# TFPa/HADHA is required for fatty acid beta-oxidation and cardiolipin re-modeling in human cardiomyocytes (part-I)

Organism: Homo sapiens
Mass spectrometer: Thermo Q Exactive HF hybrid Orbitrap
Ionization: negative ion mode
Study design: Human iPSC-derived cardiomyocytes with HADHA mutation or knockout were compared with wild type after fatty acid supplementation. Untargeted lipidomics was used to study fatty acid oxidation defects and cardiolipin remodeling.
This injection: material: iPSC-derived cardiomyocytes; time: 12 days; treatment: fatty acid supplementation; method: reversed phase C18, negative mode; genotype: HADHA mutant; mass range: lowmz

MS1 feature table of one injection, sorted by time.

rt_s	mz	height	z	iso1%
251	367.2440	1.1e6	1	21
251	766.5041	6.6e5	1	47
251	394.2630	6.5e5	1	29
251	501.3802	4.2e5	1	38
251	107.0238	2.0e5	-	-
252	843.5402	6.7e5	1	43
252	116.9273	5.8e5	-	-
252	139.0059	5.0e5	-	-
252	114.9350	2.5e5	-	-
252	331.2673	2.3e5	-	-
252	871.5348	9.5e5	1	47
252	230.0488	2.8e5	-	-
252	287.9944	2.2e5	-	-
252	135.8937	1.6e5	-	-
252	272.0962	1.4e5	-	-
253	445.3690	9.6e5	-	-
253	116.0242	1.9e5	-	-
253	771.5193	1.1e6	1	54
253	450.3151	6.9e5	-	-
253	344.1354	6.9e5	-	-
253	446.3737	4.8e5	1	20
253	888.5602	2.1e5	-	-
253	171.0665	1.4e5	-	-
253	208.3537	1.3e5	-	-
254	873.4603	8.4e5	1	56
254	193.3836	3.6e5	-	-
254	193.3893	2.1e5	-	-
254	193.6345	1.7e5	-	-
254	831.4946	1.4e5	-	-
254	855.5379	4.5e5	1	45
254	792.5196	2.8e5	-	-
254	211.2285	1.9e5	-	-
254	212.9256	1.8e5	-	-
254	212.0556	2.6e5	-	-
254	841.5228	1.9e5	1	60
255	735.5673	1.6e5	1	27
255	833.5206	5.3e5	-	-
255	106.0398	5.1e5	-	-
255	302.0886	2.3e5	-	-
255	806.5517	1.6e5	1	53
255	345.1375	1.4e5	-	-
256	786.5302	5.9e5	1	62
256	451.3110	1.7e5	-	-
256	793.5236	1.3e5	-	-
256	459.3694	1.0e6	1	30
256	127.0001	7.6e5	-	-
256	834.5276	5.5e5	1	47
256	146.9649	2.2e5	-	-
256	935.5667	2.1e5	1	47
256	873.5659	1.7e5	-	-
256	212.0968	1.7e5	-	-
256	208.3508	1.5e5	-	-
256	212.0486	1.3e5	-	-
257	132.0555	3.0e5	-	-
257	788.5015	1.4e5	1	35
257	895.5705	1.3e5	-	-
257	417.3376	2.7e5	-	-
257	749.5185	2.1e5	-	-
257	488.4112	1.8e5	1	23
257	849.5671	1.7e5	1	50
258	214.0797	6.1e5	-	-
258	212.0149	5.9e5	-	-
259	763.5337	7.1e5	1	31
259	941.5377	1.4e5	-	-
259	759.5028	1.7e5	-	-
260	909.5516	1.1e6	1	53
260	695.4665	3.5e5	1	48
260	733.5514	2.0e5	-	-
260	747.5671	7.0e5	1	45
260	823.5517	5.9e5	-	-
261	824.5492	6.2e5	-	-
261	790.5523	3.9e5	-	-
261	645.4510	1.8e5	-	-
262	141.0001	4.9e5	-	-
262	212.0900	4.3e5	-	-
262	101.2859	1.8e5	-	-
262	443.3530	1.7e5	-	-
262	146.0236	1.5e5	-	-
262	389.2911	1.3e5	-	-
262	210.0591	2.0e5	-	-
262	114.9350	2.0e5	-	-
262	779.5934	1.6e5	-	-
262	286.1115	1.4e5	-	-
262	734.4990	9.9e5	1	41
262	507.3699	8.7e5	1	41
262	521.3849	8.2e5	1	35
262	212.1313	8.0e5	-	-
262	208.8837	3.4e5	-	-
262	461.3636	3.2e5	1	32
262	710.4776	3.1e5	1	37
262	917.5388	2.9e5	1	43
262	856.5109	2.7e5	1	57
262	914.5763	2.3e5	-	-
262	935.4605	2.1e5	1	55
262	208.8901	2.0e5	-	-
262	889.5775	1.9e5	-	-
262	721.4820	1.8e5	-	-
262	642.3797	1.8e5	-	-
262	805.6085	1.7e5	-	-
262	671.4664	1.7e5	1	28
262	655.4222	1.5e5	-	-
262	723.4978	1.4e5	-	-
262	209.1346	1.4e5	-	-
263	139.0059	3.4e5	-	-
264	391.3581	1.3e5	-	-
264	212.0196	8.4e5	1	11
265	875.5817	1.5e5	-	-
265	418.3254	1.4e5	-	-
265	983.5206	1.3e5	-	-
266	985.4765	8.8e5	1	69
266	221.3945	8.5e5	2	14
266	221.6384	8.0e5	-	-
266	221.6455	4.5e5	-	-
267	885.0709	4.6e5	-	-
267	703.5530	4.4e5	1	56
267	967.5547	3.9e5	1	51
267	883.5355	2.9e5	1	25
267	211.2272	2.1e5	-	-
268	777.5775	7.0e5	1	58
268	465.3343	1.4e5	-	-
268	212.0652	8.6e5	-	-
268	212.1286	6.6e5	-	-
268	304.2482	2.1e5	-	-
268	311.1687	1.9e5	-	-
268	215.8975	1.4e5	-	-
268	437.2907	1.5e5	-	-
269	303.2330	2.0e5	-	-
269	850.5615	4.6e5	1	54
269	577.4153	1.5e5	-	-
269	155.0703	1.4e5	-	-
270	515.3895	1.7e5	-	-
270	800.5469	6.0e5	1	53
270	445.3688	5.9e5	1	28
270	832.5128	5.2e5	1	39
270	419.3199	5.0e5	1	23
270	298.1300	3.4e5	-	-
270	186.8797	3.2e5	-	-
270	672.4159	3.0e5	-	-
270	471.3845	2.2e5	-	-
270	202.6325	2.1e5	-	-
270	658.4008	2.1e5	-	-
270	383.1747	2.0e5	-	-
270	294.1794	1.8e5	-	-
270	465.3269	1.6e5	-	-
270	186.8849	1.6e5	-	-
270	142.0400	1.6e5	-	-
270	393.2843	1.6e5	-	-
270	215.3880	1.5e5	-	-
271	847.4445	1.1e6	1	48
271	1082.6857	3.1e5	1	55
271	359.1536	2.4e5	-	-
271	156.9800	1.5e5	-	-
271	339.1999	1.4e5	-	-
271	389.2910	1.3e5	-	-
271	282.2520	2.0e5	-	-
271	164.0456	2.0e5	-	-
272	241.0562	2.4e5	-	-
272	1022.6649	1.5e5	-	-
272	297.0471	1.5e5	-	-
272	223.0278	8.0e5	-	-
272	165.0399	6.4e5	-	-
272	240.0585	3.2e5	-	-
272	877.2166	2.9e5	1	71
272	858.5280	2.4e5	1	56
272	157.0509	1.6e5	-	-
272	159.0664	1.6e5	-	-
272	145.0508	1.4e5	-	-
273	344.1354	8.2e5	-	-
273	212.0209	5.9e5	-	-
273	794.5348	2.5e5	1	65
273	302.0885	2.3e5	-	-
273	121.0395	2.1e5	-	-
273	171.1018	1.7e5	-	-
273	782.4976	1.5e5	-	-
273	255.0726	1.4e5	-	-
273	845.5558	2.4e5	1	44
273	799.5475	1.9e5	-	-
273	134.0348	1.8e5	-	-
273	116.9333	1.3e5	-	-
274	873.5476	2.6e5	-	-
274	367.2442	2.4e5	-	-
274	114.9350	2.3e5	-	-
274	107.0238	1.7e5	-	-
274	212.1312	8.1e5	1	10
274	212.0150	5.8e5	1	9
274	808.5131	2.9e5	1	46
274	212.0556	2.7e5	-	-
274	122.0348	1.5e5	-	-
274	345.1374	1.4e5	-	-
275	130.0399	3.5e5	-	-
275	487.4004	1.9e5	-	-
275	116.0242	1.8e5	-	-
275	198.0587	1.5e5	-	-
275	473.3850	1.3e5	-	-
275	736.4933	3.8e5	1	38
275	132.0555	2.8e5	-	-
275	144.0556	2.3e5	-	-
275	764.5155	2.1e5	-	-
275	136.8905	2.1e5	-	-
275	394.2630	2.0e5	-	-
275	178.0613	1.7e5	-	-
275	208.3536	1.3e5	-	-
275	797.5349	9.7e5	1	48
275	134.8935	4.9e5	-	-
275	212.0590	4.3e5	-	-
275	212.0933	2.4e5	-	-
276	897.5877	9.2e5	1	62
276	824.5460	6.5e5	-	-
276	737.5381	3.6e5	-	-
276	829.5707	2.0e5	-	-
276	739.5392	1.3e5	-	-
276	852.5827	1.6e5	-	-
276	353.3425	1.3e5	-	-
277	750.5766	1.9e5	-	-
277	712.4935	2.0e5	-	-
277	761.2039	1.6e5	-	-
277	331.2672	1.3e5	-	-
278	190.3954	5.7e5	-	-
278	821.5567	3.1e5	-	-
278	190.4010	3.0e5	-	-
278	190.6464	2.4e5	-	-
278	766.5390	1.8e5	-	-
278	738.5418	1.5e5	-	-
278	190.6517	1.4e5	-	-
278	739.4812	3.5e5	1	52
278	694.4831	2.6e5	1	21
278	801.5511	2.0e5	-	-
278	762.6661	2.0e5	-	-
278	215.8999	1.4e5	-	-
279	725.4645	2.0e5	-	-
279	843.5859	2.4e5	1	58
279	211.2283	2.1e5	-	-
279	212.9258	1.9e5	-	-
280	208.3512	1.4e5	-	-
280	911.5666	1.0e6	1	56
280	215.8965	1.5e5	-	-
280	157.0509	1.3e5	-	-
280	109.0395	2.8e5	-	-
280	450.3148	2.5e5	-	-
280	119.0239	2.4e5	-	-
280	808.5723	2.3e5	1	46
280	345.1374	1.5e5	-	-
280	212.0966	1.5e5	-	-
280	178.0613	1.3e5	-	-
281	840.5762	1.1e6	1	53
281	493.3585	2.2e5	-	-
281	827.5650	2.1e5	-	-
281	302.0886	1.8e5	-	-
282	864.5746	9.0e5	1	54
282	136.8905	6.5e5	-	-
282	316.1041	3.6e5	-	-
282	298.1299	2.8e5	-	-
282	164.0456	2.0e5	-	-
282	118.0035	1.8e5	-	-
282	445.3535	1.5e5	-	-
282	159.0665	1.4e5	-	-
282	269.0883	3.8e5	-	-
282	672.4161	2.0e5	1	49
282	383.1747	1.9e5	-	-
282	465.3270	1.8e5	-	-
282	851.5696	1.8e5	-	-
282	577.4151	1.7e5	-	-
282	481.3303	1.6e5	-	-
282	533.4063	1.3e5	-	-
283	212.1316	8.0e5	-	-
284	899.5629	1.1e6	1	59
284	847.5713	1.1e6	1	74
284	485.2729	9.0e5	1	29
284	221.8916	6.1e5	-	-
284	326.1877	5.2e5	-	-
284	812.1032	5.2e5	-	-
284	869.5556	5.1e5	1	40
284	784.5149	4.8e5	1	34
284	813.9710	4.2e5	-	-
284	875.5667	3.9e5	-	-
284	740.5031	3.7e5	-	-
284	222.1426	3.6e5	-	-
284	221.8983	3.0e5	-	-
284	196.6330	1.6e5	-	-
284	773.5811	1.2e6	-	-
284	209.1363	1.1e6	-	-
284	203.3932	7.5e5	-	-
284	735.5207	7.1e5	-	-
284	768.5553	7.0e5	-	-
284	209.1427	5.8e5	-	-
284	812.1388	5.5e5	-	-
284	209.3873	5.4e5	-	-
284	734.4992	4.9e5	-	-
284	702.5454	4.1e5	-	-
284	203.6382	3.2e5	-	-
284	209.3933	2.4e5	-	-
284	202.6329	2.3e5	-	-
284	914.5314	2.1e5	-	-
284	849.5506	1.6e5	-	-
284	774.5790	1.0e6	-	-
284	714.5540	9.4e5	1	25
284	671.4661	9.2e5	1	25
284	759.0368	8.8e5	2	86
284	858.5284	8.4e5	1	56
284	697.4812	7.4e5	1	64
284	101.6213	7.3e5	-	-
284	695.4666	6.8e5	-	-
284	228.3958	3.7e5	-	-
284	808.5139	3.2e5	-	-
284	473.2827	2.0e5	-	-
284	670.4823	1.8e5	-	-
284	222.1488	1.5e5	-	-
285	230.0487	5.5e5	-	-
285	244.0645	8.9e5	-	-
285	184.0427	8.2e5	-	-
285	834.5830	7.9e5	1	44
285	876.5736	5.1e5	-	-
285	373.3143	3.5e5	-	-
285	112.9844	3.2e5	-	-
285	763.5456	3.1e5	-	-
286	158.9381	1.0e6	-	-
286	339.1998	9.6e5	-	-
286	115.9195	9.5e5	-	-
286	850.5595	8.9e5	1	57
286	433.3354	8.7e5	-	-
286	127.0001	7.0e5	-	-
286	159.9746	6.7e5	-	-
286	939.5994	3.8e5	-	-
286	891.5934	3.4e5	-	-
286	297.1530	3.2e5	-	-
286	156.9799	3.0e5	-	-
286	481.3309	2.9e5	-	-
286	768.5209	2.8e5	-	-
286	226.0903	2.6e5	-	-
286	736.4920	2.4e5	-	-
286	228.6470	1.5e5	-	-
286	508.3503	1.5e5	-	-
286	101.9325	6.7e5	-	-
286	828.5814	3.3e5	-	-
286	767.5213	3.2e5	-	-
286	672.4166	1.5e5	-	-
286	288.0309	1.3e5	-	-
287	134.8935	9.2e5	-	-
287	136.8906	2.8e5	-	-
287	215.8967	1.6e5	-	-
287	144.0556	2.2e5	-	-
288	212.0189	8.3e5	-	-
288	449.3127	7.6e5	1	31
288	344.1354	4.4e5	-	-
288	130.0399	3.3e5	-	-
288	359.1534	2.0e5	-	-
288	134.0349	1.9e5	-	-
288	577.4149	1.7e5	-	-
288	121.0395	1.4e5	-	-
288	122.0348	1.3e5	-	-
288	294.1795	1.3e5	-	-
288	197.6404	1.4e5	-	-
289	157.0509	1.5e5	-	-
289	212.0155	7.6e5	-	-
289	234.9755	1.9e5	-	-
290	221.8984	2.1e5	-	-
290	829.5723	1.7e5	-	-
290	554.4792	2.9e5	1	19
290	891.5781	2.5e5	-	-
290	211.2283	1.7e5	-	-
290	210.4013	1.3e5	-	-
291	210.1441	4.5e5	-	-
291	723.4977	4.5e5	-	-
291	744.5203	3.1e5	1	59
291	210.1506	2.6e5	-	-
291	210.3951	2.0e5	-	-
291	749.5827	1.5e5	-	-
291	568.4950	9.6e5	1	33
291	701.5134	7.9e5	1	44
291	766.5389	3.6e5	1	51
291	585.3293	3.1e5	1	50
291	841.0255	1.4e5	-	-
292	778.5526	2.7e5	-	-
292	544.4502	1.3e5	-	-
292	209.6403	4.3e5	-	-
292	209.8912	2.3e5	-	-
292	209.6466	2.3e5	-	-
293	815.5538	2.2e5	-	-
293	508.3759	1.8e5	-	-
293	303.2329	1.8e5	-	-
293	758.5794	8.4e5	1	45
293	501.4164	4.1e5	1	39
293	134.8935	3.0e5	-	-
293	734.5352	2.4e5	1	38
294	208.3507	1.7e5	-	-
294	215.8988	1.7e5	-	-
294	216.6482	1.5e5	-	-
294	793.5382	1.5e5	-	-
295	212.0965	1.5e5	-	-
295	688.4932	8.1e5	1	35
295	570.4665	3.3e5	1	42
295	724.5012	1.8e5	-	-
295	215.8919	1.7e5	-	-
296	212.1279	6.2e5	-	-
296	796.5513	4.7e5	1	59
296	204.1442	4.1e5	-	-
296	708.4979	2.8e5	-	-
296	204.1503	2.3e5	-	-
296	204.3951	2.0e5	-	-
296	742.5406	1.9e5	1	74
